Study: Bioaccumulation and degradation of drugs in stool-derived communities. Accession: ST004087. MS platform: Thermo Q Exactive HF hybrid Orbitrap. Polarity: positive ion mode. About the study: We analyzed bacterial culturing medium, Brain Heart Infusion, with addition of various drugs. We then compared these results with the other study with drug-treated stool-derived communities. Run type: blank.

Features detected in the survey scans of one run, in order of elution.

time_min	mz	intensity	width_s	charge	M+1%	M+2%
3.51	132.1107	6.0e4	12	-	-	-
3.51	232.0271	5.2e4	3	-	-	-
3.51	122.0814	4.7e4	17	-	-	-
3.51	118.0684	4.6e4	7	-	-	-
3.51	165.0912	4.0e4	5	-	-	-
3.51	210.1702	3.3e4	4	-	-	-
3.51	293.1961	3.1e4	2	-	-	-
3.51	105.0450	2.8e4	3	-	-	-
3.52	214.1480	1.7e5	16	-	-	-
3.52	196.2214	7.9e4	7	-	-	-
3.53	182.9898	5.7e4	2	-	-	-
3.53	86.0998	4.9e4	2	-	-	-
3.53	196.9418	3.9e4	7	-	-	-
3.53	328.0118	3.7e4	6	-	-	-
3.53	120.0810	9.1e5	12	-	-	-
3.53	132.0965	1.2e5	12	-	-	-
3.53	250.1779	4.5e4	3	-	-	-
3.53	396.9034	3.9e4	5	-	-	-
3.53	288.9837	3.9e4	2	-	-	-
3.53	75.0558	3.5e4	6	-	-	-
3.53	159.1127	3.0e4	5	-	-	-
3.53	197.0923	2.8e4	4	-	-	-
3.54	154.9904	2.3e5	43	-	-	-
3.54	92.0373	1.2e5	9	-	-	-
3.54	171.1017	3.4e4	3	-	-	-
3.55	163.0961	3.7e4	7	-	-	-
3.55	221.1384	3.6e4	3	-	-	-
3.55	212.1647	3.0e4	4	-	-	-
3.56	132.0963	1.2e5	16	-	-	-
3.56	139.0503	5.3e4	16	-	-	-
3.56	208.1908	4.4e4	2	-	-	-
3.56	197.1674	6.7e4	9	-	-	-
3.56	133.0609	4.5e4	6	-	-	-
3.56	199.1442	4.3e4	10	-	-	-
3.56	164.1404	4.1e4	4	-	-	-
3.56	191.1278	3.8e4	7	-	-	-
3.56	249.1850	3.3e4	4	-	-	-
3.56	112.1123	3.3e4	2	-	-	-
3.57	226.9750	6.7e4	8	-	-	-
3.57	163.1232	5.5e4	5	-	-	-
